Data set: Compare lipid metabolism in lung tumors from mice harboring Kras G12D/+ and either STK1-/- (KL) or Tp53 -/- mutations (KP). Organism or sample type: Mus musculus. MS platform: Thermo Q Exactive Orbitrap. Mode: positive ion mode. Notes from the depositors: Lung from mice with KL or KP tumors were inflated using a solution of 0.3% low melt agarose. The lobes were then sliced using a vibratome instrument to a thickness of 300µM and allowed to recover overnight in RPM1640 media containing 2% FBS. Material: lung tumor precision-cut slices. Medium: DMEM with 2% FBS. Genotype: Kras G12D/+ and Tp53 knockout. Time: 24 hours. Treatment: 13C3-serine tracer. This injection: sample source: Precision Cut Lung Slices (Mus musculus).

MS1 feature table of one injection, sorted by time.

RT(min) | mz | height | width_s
10.74 | 828.538 | 9.4e5 | 14
10.75 | 1718.058 | 6.4e6 | 5
10.75 | 634.480 | 3.9e6 | 6
10.75 | 779.523 | 2.7e6 | 10
10.75 | 555.292 | 2.3e6 | 7
10.75 | 814.559 | 1.4e6 | 4
10.75 | 773.616 | 7.3e5 | 7
10.75 | 579.292 | 6.6e5 | 4
10.75 | 583.507 | 6.5e5 | 4
10.75 | 566.417 | 6.4e5 | 7
10.76 | 737.510 | 3.9e6 | 5
10.76 | 755.521 | 3.3e6 | 5
10.76 | 862.541 | 2.9e6 | 5
10.76 | 773.532 | 2.3e6 | 4
10.76 | 925.786 | 1.9e6 | 37
10.76 | 688.490 | 1.6e6 | 6
10.76 | 1745.067 | 7.8e5 | 5
10.76 | 798.535 | 6.9e5 | 6
10.77 | 1694.057 | 5.7e6 | 5
10.77 | 857.514 | 2.7e6 | 7
10.77 | 1184.770 | 2.5e6 | 5
10.77 | 774.563 | 2.5e6 | 17
10.77 | 790.559 | 1.7e6 | 4
10.77 | 853.539 | 1.5e6 | 3
10.77 | 1735.085 | 1.2e6 | 6
10.77 | 1711.084 | 1.1e6 | 4
10.77 | 871.547 | 9.1e5 | 4
10.78 | 881.514 | 5.0e6 | 6
10.78 | 804.539 | 2.1e6 | 9
10.78 | 657.234 | 2.0e6 | 7
10.78 | 888.574 | 1.5e6 | 5
10.78 | 928.586 | 1.2e6 | 8
10.78 | 893.674 | 1.1e6 | 5
10.78 | 944.769 | 9.9e5 | 28
10.78 | 897.484 | 6.7e5 | 5
10.79 | 665.432 | 1.5e6 | 5
10.79 | 734.496 | 1.4e6 | 12
10.79 | 1243.751 | 1.2e6 | 7
10.79 | 801.582 | 8.6e5 | 8
10.79 | 959.523 | 8.3e5 | 5
10.79 | 829.539 | 8.3e5 | 13
10.79 | 864.574 | 7.2e5 | 7
10.79 | 953.835 | 7.1e5 | 39
10.79 | 603.292 | 7.1e5 | 6
10.79 | 818.531 | 6.4e5 | 4
10.80 | 647.422 | 5.4e6 | 5
10.80 | 1185.773 | 1.4e6 | 5
10.80 | 767.595 | 1.1e6 | 6
10.80 | 794.532 | 1.0e6 | 4
10.80 | 664.602 | 1.0e6 | 28
10.81 | 537.487 | 4.7e6 | 4
10.81 | 579.508 | 2.1e6 | 4
10.81 | 805.540 | 1.6e6 | 11
10.81 | 772.547 | 1.1e6 | 14
10.81 | 709.501 | 8.2e5 | 4
10.81 | 682.459 | 8.0e5 | 4
10.81 | 817.498 | 2.8e6 | 4
10.81 | 800.579 | 1.6e6 | 10
10.81 | 948.782 | 1.1e6 | 4
10.81 | 687.543 | 1.1e6 | 7
10.81 | 1590.025 | 1.1e6 | 3
10.81 | 1654.041 | 9.1e5 | 6
10.81 | 856.778 | 7.0e5 | 16
10.82 | 926.574 | 5.7e6 | 6
10.82 | 808.512 | 3.9e6 | 14
10.82 | 1606.042 | 2.6e6 | 5
10.82 | 1630.041 | 1.9e6 | 6
10.82 | 1470.047 | 9.6e5 | 4
10.82 | 1564.007 | 9.3e5 | 4
10.82 | 651.524 | 8.2e5 | 10
10.83 | 811.522 | 5.0e6 | 9
10.83 | 809.515 | 3.3e6 | 12
10.83 | 910.551 | 2.1e6 | 6
10.83 | 845.590 | 1.5e6 | 4
10.83 | 829.567 | 9.1e5 | 5
10.84 | 1582.041 | 1.8e6 | 5
10.84 | 1566.024 | 1.7e6 | 4
10.84 | 1559.051 | 1.1e6 | 4
10.85 | 1542.026 | 6.1e6 | 4
10.85 | 1608.055 | 2.5e6 | 6
10.85 | 706.538 | 1.4e6 | 21
10.85 | 774.525 | 8.3e5 | 5
10.85 | 810.546 | 8.2e5 | 4
10.85 | 1469.046 | 8.1e5 | 4
10.86 | 769.498 | 6.9e6 | 7
10.86 | 909.548 | 3.2e6 | 6
10.86 | 1511.054 | 3.0e6 | 4
10.86 | 1516.007 | 2.2e6 | 6
10.86 | 793.498 | 2.1e6 | 7
10.86 | 798.564 | 1.9e6 | 9
10.86 | 828.564 | 1.6e6 | 7
10.86 | 1535.052 | 1.6e6 | 4
10.86 | 806.565 | 1.4e6 | 6
10.86 | 1449.016 | 1.4e6 | 5
10.86 | 1540.007 | 1.2e6 | 6
10.86 | 792.516 | 1.1e6 | 4
10.87 | 1632.056 | 4.0e6 | 5
10.87 | 538.482 | 3.0e6 | 7
10.87 | 729.506 | 1.6e6 | 3
10.87 | 1656.056 | 1.5e6 | 6
10.87 | 687.495 | 1.2e6 | 4
10.87 | 785.473 | 9.3e5 | 6
10.87 | 778.558 | 8.7e5 | 6
10.87 | 826.594 | 7.5e5 | 6
10.87 | 777.575 | 7.0e5 | 4
10.88 | 787.521 | 4.6e6 | 10
10.88 | 753.506 | 9.9e5 | 4
10.88 | 783.548 | 9.4e5 | 6
10.88 | 998.799 | 8.1e5 | 26
10.88 | 714.650 | 7.5e5 | 26
10.88 | 849.754 | 3.1e6 | 32
10.88 | 1354.974 | 1.9e6 | 4
10.88 | 809.542 | 1.4e6 | 6
10.88 | 806.532 | 1.4e6 | 5
10.88 | 1527.047 | 1.2e6 | 4
10.88 | 908.533 | 9.9e5 | 8
10.88 | 510.487 | 8.4e5 | 8
10.88 | 811.595 | 7.1e5 | 6
10.88 | 614.382 | 6.6e5 | 6
10.89 | 910.579 | 2.8e6 | 5
10.89 | 1244.784 | 1.6e6 | 6
10.89 | 1746.087 | 6.8e5 | 12
10.90 | 785.543 | 2.8e6 | 5
10.90 | 768.517 | 1.7e6 | 5
10.90 | 744.517 | 1.5e6 | 5
10.90 | 812.525 | 1.4e6 | 6
10.90 | 888.558 | 1.3e6 | 6
10.90 | 1770.088 | 6.8e5 | 5
10.91 | 784.511 | 6.6e6 | 12
10.91 | 763.522 | 5.3e6 | 12
10.91 | 760.511 | 5.3e6 | 14
10.91 | 690.506 | 4.6e6 | 13
10.91 | 566.418 | 4.2e6 | 5
10.91 | 713.647 | 2.7e6 | 17
10.91 | 862.624 | 2.3e6 | 6
10.91 | 884.805 | 2.3e6 | 49
10.91 | 844.614 | 2.0e6 | 4
10.91 | 788.526 | 1.9e6 | 7
10.91 | 907.530 | 1.8e6 | 7
10.91 | 1209.746 | 1.6e6 | 7
10.91 | 761.542 | 1.5e6 | 5
10.91 | 952.832 | 1.1e6 | 33
10.91 | 776.580 | 9.7e5 | 7
10.91 | 868.569 | 8.8e5 | 5
10.91 | 853.768 | 8.5e5 | 21
10.91 | 723.661 | 7.9e5 | 11
10.91 | 724.664 | 6.8e5 | 8
10.91 | 857.782 | 6.6e5 | 10
10.92 | 846.744 | 3.5e6 | 25
10.92 | 1249.739 | 2.3e6 | 5
10.92 | 758.532 | 1.6e6 | 5
10.92 | 997.795 | 1.2e6 | 25
10.92 | 533.355 | 1.2e6 | 3
10.92 | 531.462 | 8.3e5 | 44
10.92 | 524.350 | 7.6e5 | 7
10.93 | 782.531 | 1.9e6 | 4
10.93 | 797.732 | 1.5e6 | 12
10.93 | 850.758 | 1.4e6 | 7
10.93 | 796.548 | 1.3e6 | 6
10.93 | 737.640 | 1.3e6 | 5
10.93 | 1226.807 | 6.9e5 | 2
10.94 | 838.559 | 6.6e6 | 5
10.94 | 727.510 | 4.9e6 | 6
10.94 | 970.776 | 3.6e6 | 26
10.94 | 821.532 | 2.7e6 | 5
10.94 | 928.832 | 2.4e6 | 27
10.94 | 1024.677 | 1.8e6 | 5
10.94 | 714.505 | 1.7e6 | 7
10.94 | 947.779 | 1.2e6 | 29
10.94 | 994.785 | 9.7e5 | 6
10.94 | 520.508 | 6.9e5 | 8
10.95 | 563.503 | 5.8e6 | 5
10.95 | 712.644 | 5.2e6 | 17
10.95 | 613.595 | 1.4e6 | 20
10.95 | 735.516 | 1.1e6 | 5
10.95 | 795.726 | 6.7e5 | 6
10.95 | 757.574 | 3.7e6 | 5
10.95 | 873.764 | 1.6e6 | 32
10.95 | 885.809 | 1.6e6 | 35
10.95 | 752.542 | 1.4e6 | 5
10.95 | 852.765 | 8.9e5 | 8
10.96 | 776.522 | 1.7e6 | 9
10.96 | 974.798 | 1.2e6 | 20
10.96 | 932.844 | 8.4e5 | 7
10.97 | 753.543 | 3.1e6 | 10
10.97 | 870.754 | 2.8e6 | 47
10.97 | 764.525 | 1.6e6 | 8
10.97 | 834.528 | 1.5e6 | 9
10.97 | 749.532 | 1.4e6 | 5
10.97 | 676.528 | 1.3e6 | 3
10.97 | 819.514 | 1.3e6 | 4
10.97 | 731.520 | 1.3e6 | 5
10.97 | 677.692 | 1.2e6 | 4
10.97 | 794.722 | 1.2e6 | 16
10.97 | 715.509 | 8.6e5 | 7
10.97 | 798.736 | 8.2e5 | 10
10.97 | 1635.077 | 7.7e5 | 5
10.97 | 855.775 | 7.6e5 | 25
10.97 | 549.535 | 7.1e5 | 4
10.98 | 811.532 | 3.4e6 | 6
10.98 | 713.511 | 2.3e6 | 5
10.98 | 828.559 | 2.3e6 | 6
10.98 | 705.553 | 1.5e6 | 5
10.98 | 888.594 | 1.4e6 | 4
10.98 | 905.826 | 7.5e5 | 36
10.98 | 1546.055 | 7.3e5 | 3
10.98 | 638.475 | 6.8e5 | 13
10.99 | 914.574 | 2.3e6 | 5
10.99 | 811.559 | 6.4e5 | 5
11.00 | 637.518 | 3.3e6 | 5
11.00 | 1451.031 | 3.3e6 | 6
11.00 | 1475.031 | 1.8e6 | 4
11.00 | 897.548 | 1.6e6 | 5
11.01 | 911.564 | 1.8e6 | 9
11.01 | 1425.015 | 1.2e6 | 6
11.02 | 891.534 | 1.2e6 | 5
11.02 | 881.592 | 8.2e5 | 3
11.02 | 930.596 | 6.4e5 | 6
11.02 | 890.574 | 5.5e6 | 5
11.02 | 782.544 | 4.9e6 | 8
11.02 | 730.527 | 2.2e6 | 12
11.02 | 1458.038 | 1.2e6 | 4
11.02 | 1406.020 | 7.9e5 | 4
11.03 | 589.518 | 7.3e6 | 9
11.03 | 873.548 | 5.6e6 | 5
11.03 | 849.548 | 2.2e6 | 5
11.03 | 866.574 | 2.0e6 | 5
11.03 | 716.461 | 7.4e5 | 6
11.04 | 705.722 | 1.1e6 | 4
11.04 | 513.537 | 8.7e5 | 4
11.04 | 867.535 | 8.4e5 | 6
11.04 | 802.520 | 6.6e5 | 10
11.05 | 837.641 | 1.9e6 | 4
11.05 | 854.646 | 9.2e5 | 5
11.06 | 821.553 | 2.7e6 | 5
11.06 | 561.523 | 2.6e6 | 5
11.06 | 772.548 | 1.8e6 | 8
11.06 | 697.477 | 1.8e6 | 3
11.06 | 862.579 | 1.5e6 | 5
11.06 | 912.595 | 9.2e5 | 6
11.06 | 949.700 | 8.2e5 | 5
11.06 | 1501.046 | 7.0e5 | 7
11.06 | 1592.061 | 6.9e5 | 3
11.06 | 820.547 | 6.3e5 | 6
11.07 | 745.498 | 4.9e6 | 5
11.07 | 1081.698 | 3.4e6 | 5
11.07 | 696.474 | 2.3e6 | 5
11.07 | 613.271 | 2.2e6 | 5
11.07 | 731.738 | 1.5e6 | 4
11.07 | 1568.063 | 1.2e6 | 3
11.07 | 1496.042 | 8.6e5 | 3
11.07 | 738.563 | 8.4e5 | 8
11.07 | 662.511 | 6.9e5 | 6
11.08 | 748.548 | 7.1e6 | 11
11.08 | 1470.022 | 1.0e6 | 4
11.08 | 1468.008 | 8.5e5 | 4
11.08 | 1463.052 | 8.2e5 | 4
11.08 | 1610.071 | 7.5e5 | 4
11.08 | 735.573 | 7.4e5 | 3
11.08 | 1065.704 | 2.4e6 | 5
11.08 | 512.197 | 1.3e6 | 7
11.08 | 947.524 | 7.1e5 | 7
11.08 | 1582.040 | 7.0e5 | 4
11.08 | 1577.084 | 6.2e5 | 5
11.09 | 1560.058 | 4.1e6 | 4
11.09 | 840.574 | 2.2e6 | 9
11.09 | 649.401 | 2.1e6 | 5
11.09 | 823.547 | 1.9e6 | 6
11.09 | 948.329 | 1.5e6 | 7
11.09 | 636.459 | 1.3e6 | 6
11.09 | 773.551 | 7.9e5 | 7
11.09 | 664.491 | 7.7e5 | 10
11.09 | 1280.826 | 6.9e5 | 4
11.10 | 805.537 | 3.3e6 | 5
11.10 | 732.553 | 1.8e6 | 5
11.10 | 1674.089 | 1.6e6 | 3
11.10 | 1424.068 | 1.3e6 | 4
11.10 | 793.548 | 1.2e6 | 5
11.10 | 776.579 | 8.2e5 | 7
11.10 | 895.569 | 7.9e5 | 4
11.11 | 948.026 | 9.3e5 | 5
11.11 | 635.539 | 6.6e5 | 4
11.12 | 612.592 | 3.6e6 | 24
11.12 | 709.608 | 2.4e6 | 5
11.12 | 717.525 | 2.4e6 | 12
11.12 | 802.537 | 2.3e6 | 7
11.12 | 739.525 | 1.8e6 | 8
11.12 | 757.537 | 1.6e6 | 7
11.12 | 789.536 | 1.5e6 | 9
11.12 | 841.577 | 1.2e6 | 8
11.12 | 802.558 | 1.1e6 | 5
11.12 | 916.590 | 8.2e5 | 6
11.12 | 852.576 | 7.3e5 | 3
11.12 | 736.584 | 6.4e5 | 5
11.13 | 1033.733 | 5.3e6 | 5
11.13 | 657.234 | 4.8e6 | 6
11.13 | 810.528 | 3.2e6 | 14
11.13 | 769.548 | 2.7e6 | 4
11.13 | 723.539 | 2.3e6 | 4
11.13 | 778.558 | 1.8e6 | 5
11.13 | 960.532 | 1.7e6 | 4
11.13 | 790.538 | 1.7e6 | 5
11.13 | 750.563 | 1.3e6 | 4
11.13 | 1263.830 | 1.3e6 | 4
11.13 | 512.276 | 1.2e6 | 5
11.13 | 1032.727 | 1.2e6 | 4
11.13 | 736.547 | 1.1e6 | 6
11.13 | 1015.722 | 8.3e5 | 4
11.13 | 591.525 | 7.4e5 | 8
11.13 | 513.280 | 6.6e5 | 2
11.14 | 816.574 | 2.9e6 | 5
11.14 | 1229.771 | 2.9e6 | 5
11.14 | 786.527 | 2.0e6 | 12
11.14 | 530.287 | 1.3e6 | 3
11.14 | 639.535 | 1.2e6 | 5
11.14 | 761.531 | 1.1e6 | 5
11.14 | 954.606 | 1.0e6 | 5
11.14 | 776.551 | 7.2e5 | 11
11.15 | 1024.677 | 5.4e6 | 5
11.15 | 1586.073 | 2.6e6 | 5
11.15 | 1472.041 | 2.3e6 | 4
11.15 | 659.511 | 1.4e6 | 6
11.15 | 707.542 | 1.4e6 | 5
11.15 | 874.767 | 1.2e6 | 9
11.15 | 583.508 | 1.1e6 | 7
11.15 | 721.645 | 1.0e6 | 13
11.15 | 736.511 | 1.0e6 | 8
11.15 | 1006.666 | 9.0e5 | 5
11.15 | 660.495 | 1.3e6 | 5
11.16 | 1427.031 | 2.5e6 | 5
11.16 | 1450.084 | 1.7e6 | 4
11.16 | 544.303 | 1.2e6 | 4
11.16 | 526.292 | 9.5e5 | 4
11.16 | 1382.021 | 6.3e5 | 5
11.17 | 771.513 | 6.9e6 | 5
11.17 | 679.448 | 4.4e6 | 4
11.17 | 698.556 | 1.4e6 | 9
11.17 | 794.552 | 1.2e6 | 7
11.17 | 1503.062 | 9.7e5 | 6
11.18 | 1515.085 | 2.3e6 | 3
11.18 | 798.526 | 1.5e6 | 6
11.18 | 1520.038 | 1.3e6 | 4
11.18 | 1470.053 | 1.2e6 | 5
11.18 | 792.553 | 7.1e5 | 7
11.18 | 808.581 | 6.9e5 | 8
11.18 | 660.515 | 6.5e5 | 4
11.19 | 726.503 | 4.7e6 | 5
11.19 | 1612.088 | 2.4e6 | 5
11.19 | 615.534 | 1.4e6 | 6
11.19 | 1511.054 | 1.1e6 | 3
11.19 | 581.530 | 1.1e6 | 5
11.19 | 713.509 | 9.2e5 | 4
11.19 | 787.488 | 7.1e5 | 5
11.19 | 784.584 | 6.9e5 | 9
11.20 | 708.552 | 5.8e6 | 5
11.20 | 1408.036 | 4.6e6 | 5
11.20 | 1660.089 | 3.6e6 | 3
11.20 | 897.621 | 1.9e6 | 5
11.20 | 1555.078 | 7.6e5 | 3
11.21 | 933.545 | 2.0e6 | 5
11.21 | 847.568 | 1.1e6 | 7
11.21 | 875.563 | 9.9e5 | 4
11.21 | 622.480 | 8.3e5 | 7
11.21 | 892.589 | 7.0e5 | 4
11.21 | 795.559 | 6.3e5 | 4
11.22 | 1636.089 | 4.5e6 | 4
11.22 | 677.559 | 4.2e6 | 6
11.22 | 721.584 | 4.1e6 | 5
11.22 | 1613.092 | 2.0e6 | 6
11.22 | 587.539 | 1.4e6 | 5
11.22 | 1653.111 | 1.1e6 | 4
11.22 | 765.537 | 6.5e6 | 14
11.22 | 855.557 | 1.4e6 | 13
11.22 | 1592.083 | 1.3e6 | 8
11.22 | 584.327 | 8.0e5 | 6
11.22 | 932.607 | 7.2e5 | 5
11.22 | 699.560 | 7.0e5 | 6
11.23 | 764.533 | 3.1e6 | 13
11.23 | 864.595 | 1.1e6 | 5
11.23 | 763.558 | 8.9e5 | 3
11.23 | 736.584 | 7.8e5 | 4
11.23 | 746.532 | 7.5e5 | 7
11.23 | 1673.083 | 7.3e5 | 6
11.23 | 647.421 | 6.9e5 | 5
11.24 | 760.548 | 1.0e6 | 6
11.25 | 583.323 | 2.6e6 | 7
11.25 | 1791.147 | 2.4e6 | 5
11.25 | 603.293 | 1.3e6 | 7
11.25 | 1591.079 | 1.3e6 | 7
11.25 | 1593.085 | 8.7e5 | 4
11.25 | 764.506 | 8.6e5 | 14
11.25 | 1477.047 | 8.5e5 | 6
11.25 | 738.505 | 7.1e5 | 12
11.25 | 810.565 | 6.6e5 | 4
11.26 | 662.475 | 2.2e6 | 8
11.26 | 1727.118 | 1.6e6 | 7
11.26 | 1767.148 | 1.6e6 | 4
11.26 | 1649.085 | 1.3e6 | 11
11.26 | 851.762 | 6.2e5 | 6
11.27 | 852.553 | 3.5e6 | 5
